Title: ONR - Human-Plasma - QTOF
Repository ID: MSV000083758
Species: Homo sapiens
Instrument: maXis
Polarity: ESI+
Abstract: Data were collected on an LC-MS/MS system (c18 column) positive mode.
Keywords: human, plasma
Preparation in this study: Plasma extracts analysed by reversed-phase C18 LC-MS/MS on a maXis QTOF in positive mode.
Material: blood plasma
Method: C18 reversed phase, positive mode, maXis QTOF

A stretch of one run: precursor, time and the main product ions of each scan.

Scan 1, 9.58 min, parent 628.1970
ms2 <- data.frame(mz = c(223.0640, 225.0427, 267.0005, 285.0105, 299.0616, 331.1039, 355.0708, 356.0722, 359.0304, 371.1004),
  intensity = c(55, 20, 18, 24, 33, 44, 100, 23, 23, 19))

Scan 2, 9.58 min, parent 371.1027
ms2 <- data.frame(mz = c(73.0467, 184.8891, 266.9995, 268.9775, 281.0498, 285.0089, 299.0657, 368.4270, 369.4317),
  intensity = c(5, 4, 16, 5, 8, 18, 10, 100, 36))

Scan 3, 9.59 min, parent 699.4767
ms2 <- data.frame(mz = c(181.0822, 197.0796, 355.3037, 384.3267, 385.3280, 401.3554, 402.3677, 665.6024, 666.6011, 699.4772),
  intensity = c(4, 2, 5, 26, 6, 16, 2, 8, 3, 100))

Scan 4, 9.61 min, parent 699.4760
ms2 <- data.frame(mz = c(175.1316, 223.0961, 311.3020, 355.3004, 384.3297, 385.3318, 401.3500, 402.3494, 665.6011, 699.4803),
  intensity = c(3, 4, 3, 3, 32, 8, 9, 4, 9, 100))

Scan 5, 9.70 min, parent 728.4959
ms2 <- data.frame(mz = c(181.0846, 685.4402, 728.4987),
  intensity = c(3, 5, 100))

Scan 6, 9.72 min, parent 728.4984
ms2 <- data.frame(mz = c(137.0568, 209.0845, 209.1155, 685.4344, 728.4979),
  intensity = c(3, 3, 2, 2, 100))

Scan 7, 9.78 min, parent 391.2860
ms2 <- data.frame(mz = c(80.9486, 149.0240, 150.0280, 184.8881, 223.0956),
  intensity = c(7, 100, 12, 11, 5))

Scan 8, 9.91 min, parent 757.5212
ms2 <- data.frame(mz = c(757.5176, 758.0200),
  intensity = c(100, 93))

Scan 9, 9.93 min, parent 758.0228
ms2 <- data.frame(mz = c(249.1519, 283.1153, 342.7754, 758.0190),
  intensity = c(4, 4, 6, 100))

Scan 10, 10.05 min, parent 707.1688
ms2 <- data.frame(mz = c(223.0651, 224.0674, 225.0587, 301.0630, 355.0702, 356.0674, 357.0688, 373.1013, 431.0896, 707.1701),
  intensity = c(3, 2, 3, 3, 6, 6, 10, 3, 3, 100))

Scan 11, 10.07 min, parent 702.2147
ms2 <- data.frame(mz = c(223.0643, 281.0506, 285.0114, 299.0636, 341.0197, 355.0710, 356.0708, 359.0304, 360.0270, 429.0890),
  intensity = c(58, 25, 25, 46, 21, 100, 36, 42, 21, 30))

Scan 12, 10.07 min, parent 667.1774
ms2 <- data.frame(mz = c(221.0831, 225.0433, 239.0953, 311.2953, 341.0193, 355.0721, 359.0299, 360.0327, 429.0880, 430.0901),
  intensity = c(26, 41, 25, 24, 63, 25, 100, 24, 36, 24))

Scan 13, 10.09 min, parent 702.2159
ms2 <- data.frame(mz = c(223.0658, 281.0510, 285.0097, 299.0633, 341.0158, 355.0719, 356.0705, 357.0680, 359.0307, 371.1021),
  intensity = c(43, 34, 31, 32, 24, 100, 38, 19, 40, 25))

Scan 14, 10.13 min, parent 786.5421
ms2 <- data.frame(mz = c(197.0806, 284.8174, 342.7751, 786.5408),
  intensity = c(6, 12, 7, 100))

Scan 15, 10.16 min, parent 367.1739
ms2 <- data.frame(mz = c(88.0764, 121.0638, 123.0402, 284.2955, 367.1768),
  intensity = c(15, 15, 16, 100, 16))

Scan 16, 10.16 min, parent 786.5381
ms2 <- data.frame(mz = c(197.0777, 283.1161, 284.8153, 786.5397),
  intensity = c(7, 5, 5, 100))

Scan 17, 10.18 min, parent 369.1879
ms2 <- data.frame(mz = c(80.9496, 124.0453, 209.0762, 223.0945, 237.1098, 284.2938, 285.0065),
  intensity = c(100, 36, 38, 42, 40, 77, 51))

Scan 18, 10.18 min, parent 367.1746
ms2 <- data.frame(mz = c(193.0888, 221.1123, 284.2961, 365.1947, 367.1714),
  intensity = c(15, 13, 100, 20, 22))

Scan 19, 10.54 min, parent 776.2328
ms2 <- data.frame(mz = c(223.0639, 281.0536, 285.0121, 299.0628, 355.0698, 356.0718, 357.0677, 359.0274, 371.1025, 429.0861),
  intensity = c(36, 19, 25, 35, 100, 36, 27, 27, 35, 20))

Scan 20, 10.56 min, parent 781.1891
ms2 <- data.frame(mz = c(223.0653, 281.0513, 285.0131, 299.0606, 355.0739, 356.0722, 357.0664, 359.0284, 373.1014, 781.1873),
  intensity = c(4, 4, 4, 5, 9, 8, 8, 5, 4, 100))

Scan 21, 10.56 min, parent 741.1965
ms2 <- data.frame(mz = c(149.0443, 225.0423, 239.0965, 281.0517, 299.0629, 300.0620, 341.0208, 355.0670, 359.0288, 415.0382),
  intensity = c(40, 31, 25, 68, 100, 32, 28, 32, 69, 39))

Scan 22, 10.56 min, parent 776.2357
ms2 <- data.frame(mz = c(223.0640, 281.0520, 285.0145, 299.0632, 355.0709, 356.0724, 357.0649, 359.0278, 371.1024, 429.0910),
  intensity = c(42, 20, 19, 28, 100, 22, 20, 28, 31, 21))

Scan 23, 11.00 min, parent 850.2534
ms2 <- data.frame(mz = c(223.0639, 299.0627, 341.0175, 355.0699, 356.0696, 357.0682, 359.0282, 371.1016, 372.1034, 429.0902),
  intensity = c(17, 34, 16, 100, 32, 24, 24, 43, 19, 24))

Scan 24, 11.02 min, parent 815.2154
ms2 <- data.frame(mz = c(149.0448, 221.0855, 239.0972, 281.0535, 285.0117, 299.0640, 355.0694, 356.0724, 357.0677, 359.0295),
  intensity = c(22, 19, 36, 22, 18, 56, 100, 31, 17, 28))

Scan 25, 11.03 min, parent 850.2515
ms2 <- data.frame(mz = c(223.0636, 281.0526, 285.0104, 299.0643, 355.0708, 356.0716, 357.0690, 359.0295, 371.1020, 429.0907),
  intensity = c(25, 18, 17, 34, 100, 33, 19, 21, 26, 20))

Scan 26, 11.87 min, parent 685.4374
ms2 <- data.frame(mz = c(685.4371),
  intensity = c(100))

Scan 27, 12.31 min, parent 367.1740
ms2 <- data.frame(mz = c(123.0413, 137.0596, 179.1038, 181.0853, 183.0631, 209.0796, 279.1557, 295.1516, 365.1670, 365.1880),
  intensity = c(100, 42, 54, 76, 38, 77, 48, 42, 50, 52))

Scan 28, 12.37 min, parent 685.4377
ms2 <- data.frame(mz = c(123.0415, 165.0538, 179.0719, 181.0861, 197.0802, 237.1123, 255.1227, 383.1702, 683.4324, 685.4358),
  intensity = c(10, 5, 8, 7, 7, 9, 6, 6, 8, 100))

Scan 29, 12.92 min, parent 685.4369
ms2 <- data.frame(mz = c(123.0426, 137.0572, 197.0791, 209.0760, 237.1092, 255.1198, 271.1175, 313.1665, 367.1674, 685.4347),
  intensity = c(16, 10, 8, 12, 14, 12, 9, 11, 9, 100))

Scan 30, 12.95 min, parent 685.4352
ms2 <- data.frame(mz = c(123.0424, 179.0652, 193.0860, 251.1278, 255.1210, 329.1581, 337.1602, 363.1719, 683.4283, 685.4379),
  intensity = c(15, 7, 7, 9, 7, 13, 8, 7, 7, 100))

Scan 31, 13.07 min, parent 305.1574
ms2 <- data.frame(mz = c(80.9482, 91.0529, 123.0815, 167.9942, 212.2504, 249.1099, 303.1457, 305.1574),
  intensity = c(16, 6, 5, 9, 6, 8, 24, 100))

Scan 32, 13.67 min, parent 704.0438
ms2 <- data.frame(mz = c(84.9618, 602.0171, 644.0079, 645.0175),
  intensity = c(4, 6, 100, 15))

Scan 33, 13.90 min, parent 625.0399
ms2 <- data.frame(mz = c(477.9899, 540.0060, 622.0292, 623.0318),
  intensity = c(4, 11, 100, 18))

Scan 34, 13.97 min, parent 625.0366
ms2 <- data.frame(mz = c(477.9893, 540.0063, 622.0286, 623.0317),
  intensity = c(4, 11, 100, 18))
